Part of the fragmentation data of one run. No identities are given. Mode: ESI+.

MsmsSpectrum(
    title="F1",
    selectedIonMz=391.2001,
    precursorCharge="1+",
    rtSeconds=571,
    x=[261.068,325.209,343.151,344.195,345.175,361.112,373.139,374.080],
    ab=[0.05,0.04,1.00,0.15,0.06,0.04,0.25,0.11]
)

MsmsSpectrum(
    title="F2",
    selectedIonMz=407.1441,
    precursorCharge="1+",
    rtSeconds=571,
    x=[231.033,237.093,248.102,262.105,263.273,264.104,276.154,277.096,279.068,280.193,292.168,293.107,305.128,318.146,321.005,331.001,332.215,333.125,334.251,342.063,344.084,344.899,345.996,347.365,359.012,361.168,362.205,363.207,364.210,371.082,377.111,378.111,379.149,380.136,389.147,390.164],
    ab=[0.05,0.05,0.08,0.07,0.12,0.10,0.09,0.09,0.07,0.05,0.10,0.15,0.07,0.10,0.06,0.06,0.08,0.07,0.09,0.09,0.29,0.07,0.07,0.09,0.07,0.47,0.24,0.18,0.51,0.07,0.21,0.08,0.52,0.11,1.00,0.58]
)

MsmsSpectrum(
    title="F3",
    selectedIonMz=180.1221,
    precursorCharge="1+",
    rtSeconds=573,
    x=[80.088,83.050,94.056,101.021,120.094,150.102,151.034],
    ab=[0.62,0.05,0.05,0.21,0.06,1.00,0.05]
)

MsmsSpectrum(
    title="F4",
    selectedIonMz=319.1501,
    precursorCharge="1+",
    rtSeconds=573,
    x=[153.082,164.082,166.119,167.123,181.130,192.086,194.172,195.131,209.128,222.082,223.124,225.127,235.140,236.111,263.060,291.174,292.122],
    ab=[0.09,0.18,0.13,0.05,0.18,0.08,1.00,0.11,0.23,0.14,0.05,0.04,0.59,0.08,0.14,0.33,0.05]
)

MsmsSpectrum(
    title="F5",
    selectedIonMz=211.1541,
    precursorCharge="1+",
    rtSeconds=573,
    x=[70.011,86.099,127.100,138.115,155.119,166.062,183.150,184.000,194.131],
    ab=[0.59,0.68,0.08,0.17,0.17,0.06,1.00,0.12,0.25]
)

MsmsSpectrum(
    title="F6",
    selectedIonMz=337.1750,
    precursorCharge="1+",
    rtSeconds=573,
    x=[221.174,289.158,309.206,310.072,319.208],
    ab=[0.38,0.31,1.00,0.05,0.36]
)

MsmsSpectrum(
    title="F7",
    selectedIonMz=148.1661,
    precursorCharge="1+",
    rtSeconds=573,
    x=[66.941,91.045,94.079,105.116,106.140,107.128,119.150,120.092,121.093,131.083,132.177,133.129,134.085],
    ab=[0.05,0.07,1.00,0.07,0.10,0.28,0.14,0.63,0.05,0.62,0.09,0.80,0.06]
)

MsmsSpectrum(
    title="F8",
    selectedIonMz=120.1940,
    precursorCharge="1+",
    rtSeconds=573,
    x=[79.026,93.074,103.142,105.046],
    ab=[0.11,1.00,0.67,0.14]
)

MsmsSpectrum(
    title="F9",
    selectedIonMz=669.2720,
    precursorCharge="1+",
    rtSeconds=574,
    x=[307.147,319.044,328.081,329.062,345.147,357.160,364.142,373.078,402.188,412.179,413.068,414.198,416.058,459.135,461.077,501.166,502.168,515.251,516.191,555.205,558.224,570.148,571.256,584.304,586.204,587.187,598.283,600.236,612.248,624.288,640.202,641.251,642.294,651.280,652.176,654.678],
    ab=[0.07,0.14,0.17,0.08,0.08,0.06,0.32,0.07,0.22,0.10,0.06,0.08,0.06,0.07,0.06,0.53,0.10,0.43,0.19,0.06,0.09,0.08,0.08,0.06,1.00,0.28,0.06,0.10,0.15,0.06,0.08,0.10,0.09,0.37,0.09,0.07]
)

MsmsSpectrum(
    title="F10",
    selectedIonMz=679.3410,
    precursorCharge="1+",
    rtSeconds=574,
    x=[394.154,419.292,449.749,469.206,510.456,522.215,525.228,532.249,537.187,548.128,563.533,565.289,577.171,579.653,581.124,596.246,613.217,614.205,616.222,617.325,621.220,625.283,633.278,634.184,635.111,636.231,641.856,643.363,644.186,646.996,651.368,652.353,660.300,661.247,662.285,670.769],
    ab=[0.11,0.06,0.11,0.05,0.08,0.06,0.06,0.06,0.07,0.07,0.09,0.13,0.06,0.13,0.06,0.10,0.14,0.08,0.12,0.06,0.08,0.06,0.06,0.06,0.19,0.09,0.06,0.26,0.20,0.06,0.21,0.16,0.38,1.00,0.56,0.09]
)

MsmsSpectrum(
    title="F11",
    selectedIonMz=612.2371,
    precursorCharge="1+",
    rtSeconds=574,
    x=[328.149,329.182,359.126,387.168,402.135,412.128,428.017,429.106,444.055,445.212,482.082,485.393,487.257,497.160,498.137,499.273,513.195,515.226,516.141,525.027,527.105,543.247,544.356,576.292,584.244,594.247,595.323],
    ab=[0.18,0.05,0.07,0.10,0.08,0.29,0.23,0.08,0.13,0.10,0.04,0.04,0.05,0.11,0.10,0.11,0.05,0.18,0.06,0.05,0.06,0.04,0.08,0.09,0.09,1.00,0.26]
)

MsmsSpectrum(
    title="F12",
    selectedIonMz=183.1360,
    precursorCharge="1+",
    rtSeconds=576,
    x=[70.024,127.055,138.122,139.120,155.138,156.141],
    ab=[0.05,0.14,1.00,0.06,0.79,0.05]
)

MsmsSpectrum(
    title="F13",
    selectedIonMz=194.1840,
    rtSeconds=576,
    x=[80.919,83.962,85.899,95.974,98.077,110.047,120.056,124.092,126.051,138.108,139.084,147.931,149.994,151.041,152.109,153.044,164.976,166.162,167.075,175.072],
    ab=[0.16,0.06,0.05,0.07,0.15,0.07,0.05,0.15,0.07,0.29,0.05,0.05,0.09,0.17,0.60,0.06,0.16,1.00,0.11,0.06]
)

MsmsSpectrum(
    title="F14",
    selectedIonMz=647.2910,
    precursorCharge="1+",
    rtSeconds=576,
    x=[209.080,210.036,293.064,321.237,322.230,379.154,392.203,393.228,439.153,440.099,475.146,493.232,494.133,505.158,518.151,533.285,534.209,536.247,537.220,548.239,549.600,550.242,551.257,558.272,559.237,576.243,577.122,578.236,579.235,590.267,602.208,603.183,618.159,619.204,629.255,630.356],
    ab=[0.15,0.07,0.17,0.10,0.09,0.22,0.32,0.09,0.87,0.17,0.06,0.65,0.19,0.06,0.07,0.10,0.18,1.00,0.19,0.10,0.09,0.14,0.05,0.17,0.07,0.26,0.15,0.06,0.06,0.20,0.46,0.16,0.19,0.06,0.44,0.41]
)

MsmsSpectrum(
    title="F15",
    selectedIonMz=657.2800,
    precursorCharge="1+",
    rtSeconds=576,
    x=[342.236,382.204,390.138,391.264,439.169,440.237,447.157,471.333,487.200,488.155,491.228,500.301,518.310,519.276,520.190,521.184,544.273,558.180,560.266,561.202,588.206,589.211,600.174,601.243,610.263,611.240,612.311,613.217,620.338,621.240,628.303,629.263,630.335,638.178,639.299,640.287],
    ab=[0.06,0.06,0.13,0.05,0.40,0.06,0.10,0.06,0.07,0.06,0.20,0.07,0.10,0.12,0.27,0.09,0.17,0.06,0.89,0.31,0.32,0.07,0.05,0.07,0.08,0.21,0.14,0.08,0.13,0.08,0.08,1.00,0.45,0.22,0.84,0.35]
)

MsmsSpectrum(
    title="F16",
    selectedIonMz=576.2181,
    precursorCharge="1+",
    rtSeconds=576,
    x=[228.151,268.177,321.219,366.271,418.057,463.323,478.247,479.169,480.150,513.212,530.140,531.204,548.133,549.128,557.219,558.170,559.194],
    ab=[0.11,0.10,0.04,0.06,0.07,0.06,0.05,0.29,0.04,0.04,0.13,0.15,0.44,0.07,0.04,1.00,0.20]
)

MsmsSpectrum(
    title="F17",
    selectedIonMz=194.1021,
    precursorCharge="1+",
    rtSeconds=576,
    x=[84.091,86.074,110.074,111.040,122.119,124.140,126.082,134.091,137.145,138.106,139.108,148.117,152.031,165.096,166.093,176.109,177.109],
    ab=[0.05,0.13,0.30,0.06,0.06,0.10,0.31,0.19,0.12,1.00,0.06,0.12,0.30,0.06,0.88,0.15,0.07]
)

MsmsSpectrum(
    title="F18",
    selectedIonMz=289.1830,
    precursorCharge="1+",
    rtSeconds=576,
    x=[134.129,135.134,147.140,148.111,149.195,179.154,180.169,181.011,207.086,208.144,243.171,244.121,245.127,261.020,271.037,272.183,273.223],
    ab=[0.09,0.15,0.07,0.24,0.37,0.51,0.63,0.06,0.69,1.00,0.21,0.98,0.09,0.07,0.08,0.16,0.04]
)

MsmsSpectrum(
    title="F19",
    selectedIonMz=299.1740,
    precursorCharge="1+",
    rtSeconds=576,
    x=[198.059,202.172,229.088,230.097,231.022,236.059,238.120,253.027,254.142,255.112,256.279,269.867,271.112,272.124,281.104,282.077],
    ab=[0.05,0.09,0.31,1.00,0.11,0.06,0.08,0.08,0.07,0.12,0.07,0.06,0.32,0.12,0.15,0.17]
)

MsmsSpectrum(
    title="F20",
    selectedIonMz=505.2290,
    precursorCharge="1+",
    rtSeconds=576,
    x=[325.199,343.178,360.237,361.155,380.216,388.184,390.172,391.103,406.060,407.227,408.121,409.040,430.147,432.166,433.187,436.108,438.400,439.107,440.040,442.203,448.209,456.020,458.163,459.234,460.179,461.159,462.217,468.161,469.134,470.266,476.139,477.209,478.204,486.130,487.199,488.193],
    ab=[0.06,0.11,0.06,0.09,0.06,0.08,0.06,0.09,0.10,0.11,0.26,0.08,0.07,0.13,0.06,0.22,0.08,0.14,0.07,0.07,0.06,0.06,0.12,0.17,0.14,0.14,0.08,0.11,0.10,0.06,0.13,1.00,0.34,0.54,0.78,0.32]
)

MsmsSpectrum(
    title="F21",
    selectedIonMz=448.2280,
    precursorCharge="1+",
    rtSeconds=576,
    x=[167.052,195.086,196.006,252.112,277.179,278.182,321.005,334.292,351.154,352.182,363.247,364.167,379.128,380.144,391.192,392.172,402.207,403.163,420.312,421.262,430.151,431.255],
    ab=[0.05,0.05,0.05,0.07,1.00,0.26,0.04,0.06,0.18,0.05,0.24,0.06,0.33,0.04,0.18,0.06,0.09,0.05,0.70,0.15,0.15,0.05]
)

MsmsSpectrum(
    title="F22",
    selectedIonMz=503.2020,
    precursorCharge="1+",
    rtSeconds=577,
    x=[306.206,341.187,359.141,360.159,369.078,372.114,412.277,426.097,429.248,437.141,439.005,440.127,441.198,443.020,446.210,449.227,455.176,457.182,459.160,460.217,467.211,468.186,475.200,476.084,485.211,486.145,486.972,494.349],
    ab=[0.04,0.14,0.23,0.08,0.11,0.04,0.05,0.07,0.10,0.08,0.05,0.08,0.06,0.06,0.07,0.06,0.17,0.14,0.15,0.11,0.24,0.07,0.15,0.17,1.00,0.42,0.05,0.06]
)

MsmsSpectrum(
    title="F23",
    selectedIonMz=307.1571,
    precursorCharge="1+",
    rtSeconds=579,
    x=[114.111,166.102,208.096,243.148,261.129,261.994,289.137],
    ab=[0.64,0.06,0.26,0.08,1.00,0.05,0.96]
)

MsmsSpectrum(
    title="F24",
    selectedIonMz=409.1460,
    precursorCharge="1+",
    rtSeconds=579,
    x=[261.097,265.075,292.033,343.210,344.210,345.191,362.106,363.100,364.115,373.131,380.165,381.107,382.133,390.236,391.144,392.132],
    ab=[0.04,0.06,0.05,0.30,0.11,0.08,0.07,0.09,0.06,0.08,0.05,0.06,0.05,0.12,1.00,0.18]
)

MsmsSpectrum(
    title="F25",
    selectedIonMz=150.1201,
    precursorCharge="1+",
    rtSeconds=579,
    x=[67.972,80.000,82.013,83.071,94.020,106.089,107.061,122.156,123.058,132.090],
    ab=[0.05,0.09,0.08,0.34,0.07,0.85,0.10,1.00,0.11,0.76]
)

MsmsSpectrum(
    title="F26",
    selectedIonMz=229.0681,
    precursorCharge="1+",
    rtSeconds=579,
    x=[173.126,186.122,201.076,211.129],
    ab=[1.00,0.10,0.31,0.10]
)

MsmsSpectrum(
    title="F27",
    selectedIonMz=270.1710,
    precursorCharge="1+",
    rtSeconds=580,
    x=[127.032,136.932,169.121,173.118,174.122,175.082,183.022,184.121,186.018,187.071,189.137,199.119,200.157,201.108,202.100,213.049,215.193,223.159,224.159,225.123,226.206,227.165,228.117,242.133,243.145,251.064,252.089,253.036,254.217,255.025],
    ab=[0.20,0.04,0.76,0.80,0.12,0.06,0.06,0.05,0.12,0.07,0.06,0.09,0.22,0.75,0.11,0.08,0.07,0.08,0.28,0.13,0.06,1.00,0.32,0.26,0.19,0.14,0.27,0.16,0.09,0.06]
)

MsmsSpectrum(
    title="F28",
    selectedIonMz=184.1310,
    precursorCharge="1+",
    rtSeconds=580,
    x=[86.037,113.979,136.928,144.084,156.047,156.979,157.999,167.004,168.036,169.095,170.196,177.984,180.078],
    ab=[0.04,0.09,0.08,0.05,1.00,0.08,0.18,0.15,0.24,0.35,0.12,0.13,0.07]
)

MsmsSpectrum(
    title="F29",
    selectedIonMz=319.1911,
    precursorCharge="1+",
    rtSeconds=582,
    x=[153.057,164.160,166.086,167.111,181.133,192.137,194.143,195.125,209.162,221.225,222.214,223.121,235.054,235.922,251.133,263.002,291.132,292.065,301.218],
    ab=[0.15,0.26,0.19,0.08,0.10,0.04,1.00,0.15,0.23,0.09,0.12,0.07,0.42,0.08,0.08,0.11,0.39,0.09,0.06]
)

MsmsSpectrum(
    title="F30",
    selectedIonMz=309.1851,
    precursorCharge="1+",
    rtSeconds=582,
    x=[165.128,166.090,212.116,213.104,233.191,240.106,253.110,254.029,263.199,281.160,282.127],
    ab=[0.86,0.06,0.71,0.17,0.15,0.05,0.37,0.08,0.06,1.00,0.20]
)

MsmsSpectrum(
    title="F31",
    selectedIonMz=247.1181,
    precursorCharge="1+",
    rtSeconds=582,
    x=[167.080,185.084,195.054,219.114,220.119],
    ab=[0.29,0.04,0.07,1.00,0.21]
)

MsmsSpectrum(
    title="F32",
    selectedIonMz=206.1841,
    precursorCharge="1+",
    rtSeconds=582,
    x=[71.971,161.071,164.063,179.107,180.183,181.892,190.867,192.035,193.046,193.960,199.877,201.069,202.043,203.016,203.863],
    ab=[0.10,0.08,0.38,1.00,0.21,0.13,0.45,0.43,0.10,0.07,0.07,0.58,0.92,0.20,0.11]
)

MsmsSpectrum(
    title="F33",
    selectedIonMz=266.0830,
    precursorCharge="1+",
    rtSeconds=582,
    x=[206.109,207.106,208.100,219.064,220.102,235.135,236.099,237.117,247.063,248.067,249.042],
    ab=[0.66,0.92,0.24,0.12,0.09,0.15,0.12,0.05,0.75,1.00,0.18]
)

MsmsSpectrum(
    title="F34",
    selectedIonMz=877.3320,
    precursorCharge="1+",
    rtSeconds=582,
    x=[387.154,406.230,415.185,463.185,560.294,640.275,730.215,731.331,849.334,850.321,851.029],
    ab=[0.05,0.06,0.06,0.16,0.04,0.04,0.32,0.08,1.00,0.26,0.04]
)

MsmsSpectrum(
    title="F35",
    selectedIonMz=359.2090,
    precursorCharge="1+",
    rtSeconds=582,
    x=[143.075,171.024,189.104,214.132,242.129,243.055,246.136,256.129,260.161,313.148,314.132,341.151],
    ab=[0.13,0.32,0.23,0.06,1.00,0.10,0.21,0.04,0.15,0.22,0.08,0.21]
)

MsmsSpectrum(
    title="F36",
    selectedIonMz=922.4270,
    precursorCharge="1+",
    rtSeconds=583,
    x=[441.133,454.221,469.183,564.266,582.293,594.299,625.566,635.325,639.383,653.329,707.356,723.367,752.305,791.387,794.364,809.375,851.429,886.454,894.408,895.424,904.396,905.412],
    ab=[0.04,0.05,0.16,0.06,0.08,0.05,0.04,0.06,0.08,0.15,0.10,0.10,0.15,0.06,0.08,0.16,0.08,0.04,0.57,0.13,1.00,0.35]
)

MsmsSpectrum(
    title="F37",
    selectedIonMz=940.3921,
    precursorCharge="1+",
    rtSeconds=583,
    x=[412.296,441.244,469.174,470.220,472.238,473.132,483.238,639.426,724.317,725.266,734.343,735.325,752.351,753.341,922.429],
    ab=[0.05,0.07,0.22,0.05,0.17,0.05,0.06,0.06,0.21,0.09,0.18,0.07,1.00,0.29,0.05]
)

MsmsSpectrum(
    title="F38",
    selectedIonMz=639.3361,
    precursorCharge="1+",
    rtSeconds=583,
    x=[270.115,311.258,341.156,370.133,424.287,469.204,508.237,511.293,526.316,527.202,540.100,568.280,611.338,612.275,621.292,622.187],
    ab=[0.05,0.05,0.07,0.09,0.05,0.09,0.08,0.05,0.09,0.04,0.04,0.06,0.83,0.19,1.00,0.13]
)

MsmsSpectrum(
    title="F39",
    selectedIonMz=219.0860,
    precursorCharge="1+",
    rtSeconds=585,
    x=[192.037,213.016,214.056,215.034,216.059,217.040],
    ab=[0.05,0.10,0.25,0.40,1.00,0.13]
)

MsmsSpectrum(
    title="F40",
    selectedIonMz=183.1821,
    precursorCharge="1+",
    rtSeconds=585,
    x=[70.054,127.113,138.149,139.158,155.148,156.160],
    ab=[0.15,0.09,0.92,0.05,1.00,0.10]
)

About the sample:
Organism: Trichophyton erinacei
Acquired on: Orbitrap Fusion
Run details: medium: Sabouraud dextrose broth; strain: IMI 101051; material: culture broth extract; extract: HP-20 resin, acetone eluate
Project: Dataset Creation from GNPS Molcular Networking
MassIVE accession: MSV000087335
